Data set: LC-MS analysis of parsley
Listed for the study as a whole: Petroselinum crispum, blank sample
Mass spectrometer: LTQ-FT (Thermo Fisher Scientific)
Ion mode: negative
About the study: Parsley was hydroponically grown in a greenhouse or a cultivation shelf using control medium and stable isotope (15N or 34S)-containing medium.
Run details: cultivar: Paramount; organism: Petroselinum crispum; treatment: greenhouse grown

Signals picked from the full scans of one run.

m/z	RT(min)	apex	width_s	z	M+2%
339.1660	37.32	1.0e5	20	-	-
1123.3787	37.32	9.8e4	17	-	-
445.1715	37.32	4.1e4	17	-	-
702.1515	37.32	3.5e4	10	-	-
579.1881	37.32	2.9e4	35	-	-
497.1852	37.38	1.5e5	17	1	-
1147.3662	37.38	8.1e4	17	1	-
836.3702	37.38	6.8e4	14	-	-
817.2041	37.38	4.5e4	23	-	-
1013.3034	37.38	3.1e4	11	-	-
481.1944	37.38	3.0e4	22	-	-
755.3325	37.38	2.7e4	14	-	-
525.2189	37.45	1.3e5	19	-	-
653.2446	37.45	5.7e4	14	-	-
539.2333	37.45	5.7e4	14	-	-
361.1506	37.45	5.7e4	22	-	-
479.2145	37.45	5.2e4	20	-	-
391.1610	37.45	5.1e4	55	-	-
945.4233	37.45	4.6e4	17	-	-
365.1824	37.45	1.7e4	22	-	-
409.1722	37.45	1.6e4	17	-	-
389.1832	37.50	3.6e4	29	-	-
306.0763	37.50	1.6e4	42	-	-
495.2140	37.50	1.4e4	24	-	-
1125.3327	37.56	1.4e5	34	1	-
433.1728	37.56	4.8e4	25	-	-
563.1618	37.56	4.0e4	40	-	-
527.2334	37.56	3.8e4	25	-	-
1101.3594	37.56	3.8e4	28	-	-
413.1094	37.64	5.1e4	25	-	-
473.1072	37.64	3.4e4	21	-	-
609.2768	37.64	3.3e4	39	-	-
515.1423	37.64	3.2e4	21	-	-
963.3308	37.72	1.4e5	21	1	-
993.3799	37.72	1.2e5	25	1	22
1233.3094	37.72	8.1e4	21	-	-
399.0931	37.72	3.0e4	25	-	-
351.1660	37.72	2.1e4	21	-	-
675.2162	37.72	1.8e4	21	-	-
777.3243	37.72	1.4e4	25	-	-
695.1462	37.79	1.5e5	21	-	-
863.3171	37.79	1.1e5	16	-	-
686.1649	37.79	9.9e4	21	-	-
533.1500	37.79	9.3e4	29	1	-
471.1509	37.79	7.8e4	21	-	-
609.2012	37.79	6.6e4	21	1	-
547.1660	37.79	4.1e4	46	-	-
679.2841	37.79	2.6e4	65	-	-
465.1984	37.79	1.9e4	25	-	-
540.1658	37.86	1.4e5	16	-	-
377.1816	37.86	5.8e4	24	-	-
353.0874	37.86	5.5e4	32	-	-
815.2930	37.86	5.3e4	19	-	-
811.3235	37.86	4.6e4	21	-	-
437.2022	37.86	4.5e4	19	-	-
305.1243	37.86	2.1e4	16	-	-
223.0824	37.86	1.3e4	31	-	-
389.1472	37.86	1.3e4	51	-	-
969.4154	37.92	1.2e5	39	1	21
887.2067	37.92	5.0e4	24	-	-
405.1763	37.92	4.3e4	15	-	-
191.0564	37.92	2.6e4	42	-	-
945.4144	37.92	2.2e4	14	-	-
506.1952	37.92	1.9e4	49	-	-
598.1806	37.92	1.6e4	15	-	-
518.1582	37.92	1.4e4	38	-	-
477.1972	37.92	1.4e4	40	-	-
435.1872	37.99	3.9e4	20	-	-
637.2762	37.99	3.2e4	21	-	-
473.1659	37.99	2.5e4	14	-	-
311.0984	37.99	2.2e4	18	-	-
449.2042	37.99	1.3e4	33	-	-
607.2624	38.04	1.1e5	14	-	-
433.2080	38.04	7.8e4	20	-	-
561.2581	38.04	6.5e4	14	-	-
679.2123	38.04	5.6e4	12	-	-
1027.4673	38.04	5.2e4	23	1	-
519.1720	38.04	4.4e4	29	-	-
897.3970	38.04	4.3e4	17	-	-
834.3082	38.04	3.4e4	21	-	-
587.1222	38.04	3.2e4	17	-	-
495.2075	38.04	2.8e4	33	-	-
565.1734	38.04	2.3e4	22	-	-
1025.4638	38.04	1.4e4	14	-	-
799.2078	38.09	7.6e4	12	-	-
725.2148	38.09	4.4e4	17	-	-
885.3580	38.09	3.8e4	9	-	-
731.2594	38.09	2.6e4	20	-	-
577.2134	38.14	1.0e5	21	1	-
835.3200	38.14	9.0e4	21	1	-
791.2342	38.14	4.7e4	18	-	-
803.2958	38.19	1.3e5	15	-	-
907.3389	38.19	1.2e5	24	1	-
1251.4527	38.19	9.9e4	12	1	-
464.1402	38.19	7.3e4	21	1	-
729.2576	38.19	6.1e4	15	-	-
889.2940	38.19	5.0e4	18	-	-
385.1139	38.19	4.1e4	29	-	-
175.0614	38.19	4.0e4	18	-	-
293.0877	38.19	3.7e4	39	-	-
905.3273	38.19	3.1e4	20	-	-
499.1212	38.19	2.7e4	21	-	-
233.0663	38.19	2.2e4	18	-	-
582.2477	38.19	1.8e4	36	-	-
437.1220	38.24	9.2e4	18	1	41
883.4232	38.24	6.5e4	12	-	-
913.3984	38.24	3.3e4	21	-	-
539.2352	38.24	3.2e4	12	-	-
856.2086	38.24	2.8e4	15	-	-
787.2631	38.24	2.6e4	15	-	-
161.0456	38.24	1.6e4	72	-	-
481.2661	38.29	7.1e4	18	-	-
985.3486	38.29	6.7e4	16	-	-
613.2329	38.29	6.4e4	16	-	-
875.3484	38.29	5.7e4	28	-	-
447.2265	38.29	1.7e4	15	-	-
377.0925	38.29	1.5e4	28	-	-
1215.3891	38.34	8.2e4	19	-	-
714.2407	38.34	6.6e4	16	-	-
874.3490	38.34	6.0e4	16	-	-
1157.3434	38.34	5.3e4	19	-	-
371.1705	38.34	4.3e4	22	-	-
381.1770	38.34	1.9e4	38	-	-
179.0562	38.34	1.6e4	64	-	-
861.3026	38.39	1.0e5	17	1	-
335.1349	38.39	8.4e4	21	-	-
695.6467	38.39	8.0e4	22	-	-
799.3617	38.39	6.6e4	18	-	-
559.1662	38.39	5.9e4	14	-	-
1234.3605	38.39	5.6e4	22	-	-
887.3807	38.39	4.0e4	17	-	-
673.2792	38.39	2.2e4	22	-	-
1047.4369	38.39	2.0e4	15	-	-
363.1653	38.39	2.0e4	44	-	-
771.1981	38.45	1.5e5	18	-	-
1135.3743	38.45	1.4e5	15	-	-
1213.3789	38.45	1.3e5	18	-	-
623.1633	38.45	4.2e4	24	-	-
855.3889	38.45	3.3e4	15	-	-
563.1352	38.45	3.0e4	19	-	-
971.4460	38.45	2.8e4	18	-	-
297.0471	38.45	2.3e4	41	-	-
625.1769	38.52	1.4e5	19	1	-
509.1510	38.52	1.4e5	22	1	11
923.3774	38.52	9.1e4	16	-	-
1021.2464	38.52	8.7e4	16	1	-
465.1635	38.52	6.6e4	20	-	-
825.3183	38.52	5.0e4	16	1	-
553.2095	38.52	4.2e4	16	-	-
515.1397	38.52	2.7e4	38	-	-
377.1466	38.52	1.8e4	33	-	-
246.0990	38.52	1.5e4	16	-	-
517.1576	38.59	9.9e4	22	1	-
391.1979	38.59	5.6e4	23	-	-
285.0440	38.59	4.6e4	32	-	-
661.2325	38.59	3.4e4	40	-	-
761.2856	38.66	9.4e4	23	-	-
833.3075	38.66	7.6e4	27	-	-
817.2732	38.66	4.7e4	15	-	-
611.1437	38.66	4.5e4	23	-	-
607.1860	38.66	3.7e4	26	-	-
393.1770	38.66	3.3e4	35	-	-
477.1963	38.66	2.9e4	16	-	-
531.1665	38.66	2.6e4	11	-	-
506.1900	38.66	1.9e4	45	-	-
405.0481	38.66	1.5e4	29	-	-
763.2632	38.72	1.3e5	19	-	-
687.1975	38.72	1.2e5	23	1	-
787.3041	38.72	1.2e5	32	1	-
501.1617	38.72	5.5e4	15	-	-
1185.3114	38.72	4.0e4	28	-	-
376.1687	38.72	2.6e4	44	-	-
655.2612	38.77	8.5e4	32	1	-
1163.3291	38.77	5.9e4	23	-	-
1189.3794	38.77	5.6e4	32	1	-
495.2085	38.77	4.6e4	23	-	-
823.1316	38.77	4.6e4	19	-	-
831.2860	38.77	3.7e4	14	-	-
552.1410	38.77	2.4e4	14	-	-
1127.3078	38.77	2.3e4	41	-	-
757.2669	38.77	1.5e4	32	-	-
823.3294	38.77	1.3e4	15	-	-
449.2036	38.77	1.3e4	36	-	-
1263.3594	38.83	1.0e5	16	-	-
383.1925	38.83	9.9e4	14	-	-
561.1242	38.83	7.4e4	19	-	-
1160.3358	38.83	6.1e4	23	-	-
477.1039	38.83	5.3e4	19	-	-
1233.3650	38.83	4.1e4	28	-	-
399.1299	38.83	3.9e4	28	-	-
671.2550	38.83	3.7e4	19	-	-
1231.3420	38.83	2.8e4	28	-	-
893.2951	38.83	2.5e4	19	-	-
1111.2552	38.83	2.0e4	23	-	-
443.1182	38.83	1.7e4	28	-	-
375.1656	38.90	1.0e5	57	-	-
1165.3769	38.90	7.9e4	28	1	-
389.1822	38.90	6.5e4	24	-	-
1021.2507	38.90	6.2e4	20	-	-
557.1880	38.90	4.4e4	24	-	-
567.1882	38.90	2.7e4	21	-	-
713.3008	38.98	1.4e5	17	1	-
699.2508	38.98	9.2e4	21	1	-
581.2103	38.98	2.8e4	24	-	-
849.3364	38.98	2.2e4	37	-	-
539.2362	38.98	1.2e4	34	-	-
385.1140	39.05	5.9e4	22	-	-
593.1519	39.05	5.8e4	27	-	-
651.2924	39.05	5.8e4	18	-	-
419.1021	39.05	5.5e4	21	-	-
689.2652	39.05	3.1e4	22	-	-
431.1202	39.05	2.8e4	30	-	-
829.3996	39.05	2.7e4	17	-	-
801.3762	39.05	2.6e4	22	-	-
871.3819	39.05	2.1e4	22	-	-
851.3549	39.05	1.8e4	22	-	-
683.1440	39.12	1.0e5	17	1	-
639.1561	39.12	7.5e4	22	1	-
619.1873	39.12	6.3e4	17	-	-
432.1956	39.12	4.4e4	22	-	-
521.1913	39.12	2.8e4	27	-	-
607.2574	39.12	2.2e4	25	-	-
1187.3455	39.12	1.5e4	40	-	-
335.1351	39.19	1.0e5	21	-	-
665.1924	39.19	5.9e4	21	-	-
569.2102	39.19	3.0e4	25	-	-
525.2200	39.19	2.3e4	57	-	-
437.2019	39.19	2.2e4	25	-	-
275.1134	39.19	1.6e4	34	-	-
567.2665	39.19	1.4e4	21	-	-
484.2152	39.19	9.7e3	25	-	-
565.2501	39.27	1.5e5	25	1	-
449.1091	39.27	9.6e4	21	-	-
503.1771	39.27	8.4e4	41	1	-
551.1756	39.27	7.4e4	21	1	-
519.2425	39.27	5.8e4	25	1	-
489.1628	39.27	5.5e4	25	-	-
517.1565	39.27	5.3e4	23	-	-
361.1508	39.27	4.9e4	34	-	-
315.1085	39.27	3.1e4	17	-	-
543.1366	39.27	2.5e4	17	-	-
287.0562	39.27	1.6e4	18	-	-
563.1611	39.34	6.0e4	23	1	-
325.1325	39.34	5.9e4	17	-	-
341.1239	39.34	5.3e4	30	-	-
847.3620	39.34	3.0e4	12	-	-
805.3104	39.34	2.8e4	15	-	-
589.1751	39.34	2.6e4	23	-	-
561.2214	39.34	1.7e4	22	-	-
1013.4120	39.34	1.2e4	24	-	-
715.3167	39.40	1.1e5	15	1	-
563.2355	39.40	9.8e4	19	1	-
483.2090	39.40	3.4e4	38	-	-
559.2043	39.40	3.3e4	15	-	-
673.2718	39.40	2.2e4	21	-	-
815.2028	39.40	2.0e4	18	-	-
637.2889	39.40	2.0e4	13	-	-
809.3772	39.40	1.6e4	29	-	-
387.2011	39.40	1.4e4	25	-	-
834.2932	39.40	1.2e4	24	-	-
682.2995	39.40	9.4e3	19	-	-
835.3214	39.47	1.0e5	16	1	-
481.2653	39.47	8.2e4	13	-	-
496.1404	39.47	6.6e4	16	1	-
591.1925	39.47	5.9e4	39	1	-
839.3907	39.47	4.9e4	13	-	-
790.3210	39.47	2.8e4	21	-	-
1053.2638	39.47	2.7e4	18	-	-
304.0609	39.47	2.5e4	16	-	-
533.1517	39.47	2.1e4	27	-	-
633.2231	39.47	2.0e4	13	-	-
387.1307	39.47	1.7e4	34	-	-
741.3033	39.47	1.1e4	19	-	-
693.3263	39.47	9.7e3	25	-	-
1027.3285	39.51	8.4e4	16	-	-
549.1651	39.51	5.6e4	12	-	-
371.0986	39.51	5.0e4	23	-	-
223.0453	39.51	2.0e4	23	-	-
609.2776	39.51	1.8e4	76	-	-
419.1560	39.51	1.4e4	19	-	-
729.2637	39.56	1.4e5	23	1	14
1023.2607	39.56	1.1e5	12	1	-
583.2032	39.56	5.8e4	23	-	-
355.1034	39.56	4.8e4	23	-	-
371.1345	39.56	4.5e4	23	-	-
1067.2539	39.56	2.3e4	16	-	-
759.2470	39.56	2.0e4	15	-	-
1391.2927	39.61	1.2e5	13	1	-
1203.3597	39.61	8.8e4	15	1	-
447.0936	39.61	8.6e4	15	1	-
489.1037	39.61	6.0e4	15	-	-
695.6472	39.61	5.0e4	20	-	-
714.3011	39.61	3.7e4	27	-	-
527.1631	39.61	2.2e4	15	-	-
767.3225	39.61	1.4e4	32	-	-
793.1234	39.61	1.3e4	13	-	-
343.1400	39.61	1.3e4	56	-	-
857.1991	39.66	1.5e5	17	1	-
691.3004	39.66	1.1e5	17	1	-
1077.3272	39.66	1.0e5	14	-	-
1157.3521	39.66	6.9e4	16	1	44
499.1459	39.66	4.2e4	17	-	-
521.1920	39.66	2.4e4	22	-	-
461.1312	39.66	2.4e4	16	-	-
1105.0598	39.66	1.3e4	38	-	-
539.2331	39.66	1.3e4	52	-	-
647.2097	39.66	1.3e4	19	-	-
603.2352	39.72	7.3e4	17	-	-
699.2521	39.72	7.0e4	40	1	22
817.3943	39.72	6.4e4	22	-	-
437.1671	39.72	6.3e4	17	-	-
593.1531	39.72	5.6e4	25	1	-
687.2893	39.72	2.6e4	33	-	-
683.2585	39.78	8.7e4	23	1	-
679.1513	39.78	6.9e4	18	1	-
1015.4341	39.78	6.2e4	14	-	-
967.4095	39.78	3.8e4	22	-	-
985.4089	39.78	3.4e4	35	-	-
499.2051	39.78	2.6e4	14	-	-
815.2277	39.78	1.4e4	26	-	-
1111.3479	39.84	1.4e5	15	1	-
993.3405	39.84	6.1e4	15	1	-
544.2027	39.84	3.5e4	19	-	-
449.1091	39.84	2.8e4	50	-	-
679.2830	39.84	2.6e4	17	-	-
579.2295	39.84	1.8e4	38	-	-
621.1974	39.84	1.5e4	22	-	-
481.1850	39.84	1.2e4	37	-	-
459.1872	39.90	1.2e5	27	1	-
1187.3644	39.90	1.0e5	30	1	45
669.1659	39.90	7.1e4	19	-	-
449.1665	39.90	6.3e4	29	1	-
477.1028	39.90	5.3e4	19	-	-
1233.3700	39.90	4.5e4	27	1	-
519.1139	39.90	3.6e4	15	-	-
353.1818	39.90	3.5e4	15	-	-
519.2106	39.90	2.6e4	28	-	-
611.2966	39.90	1.4e4	36	-	-
650.2331	39.90	1.1e4	41	-	-
269.0882	39.90	9.4e3	76	-	-
497.2241	39.97	1.0e5	28	-	-
665.1341	39.97	5.0e4	19	-	-
551.1773	39.97	3.8e4	16	-	-
439.1822	39.97	3.7e4	19	-	-
567.2657	39.97	3.0e4	19	-	-
431.1198	39.97	2.5e4	42	-	-
575.1572	39.97	2.4e4	23	-	-
650.2408	39.97	2.0e4	27	-	-
799.2195	39.97	1.3e4	71	-	-
991.3272	39.97	1.3e4	21	-	-
311.0992	39.97	9.8e3	52	-	-
477.1978	40.04	1.3e5	38	1	-
401.1850	40.04	6.0e4	21	-	-
393.1773	40.04	2.5e4	31	-	-
1009.3260	40.04	2.3e4	30	-	-
347.1721	40.04	1.8e4	32	-	-
498.1601	40.10	1.4e5	25	-	-
379.1974	40.10	8.6e4	21	1	-
547.2383	40.10	6.3e4	29	1	-
563.2343	40.10	5.4e4	45	-	-
713.1567	40.10	4.2e4	29	-	-
775.2682	40.10	3.8e4	12	-	-
451.2176	40.10	2.0e4	16	-	-
511.2365	40.10	1.6e4	24	-	-
571.2218	40.17	5.1e4	17	-	-
795.3300	40.17	4.7e4	17	-	-
593.2847	40.17	2.8e4	21	-	-
501.1622	40.17	1.5e4	17	-	-
335.1358	40.17	1.2e4	17	-	-
289.1294	40.24	8.2e4	24	-	-
485.2246	40.24	5.5e4	21	-	-
779.2744	40.24	5.5e4	24	1	-
679.1505	40.24	4.1e4	17	-	-
679.2810	40.24	4.0e4	21	1	-
965.3878	40.24	4.0e4	17	-	-
803.3586	40.24	3.9e4	17	-	-
595.2230	40.24	3.5e4	21	-	-
457.1700	40.24	3.3e4	25	-	-
333.1197	40.24	2.9e4	21	-	-
247.1195	40.24	1.7e4	17	-	-
570.2148	40.24	1.6e4	17	-	-
355.1038	40.24	1.3e4	21	-	-
733.2795	40.24	1.1e4	25	-	-
423.1301	40.24	9.9e3	21	-	-
338.0883	40.32	8.6e4	25	1	-
327.1090	40.32	5.4e4	44	-	-
613.2137	40.32	3.7e4	17	-	-
529.1211	40.32	3.3e4	25	-	-
595.1308	40.32	3.2e4	17	-	-
403.1613	40.32	2.9e4	51	-	-
381.0830	40.32	2.7e4	33	-	-
619.2602	40.32	2.6e4	21	-	-
483.1148	40.32	1.8e4	29	-	-
417.1769	40.32	1.6e4	17	-	-
385.1140	40.32	1.6e4	17	-	-
373.1871	40.32	1.5e4	25	-	-
223.0824	40.32	1.1e4	62	-	-
973.4473	40.38	1.2e5	25	-	-
797.3433	40.38	1.1e5	25	1	-
967.4022	40.38	9.9e4	25	1	-
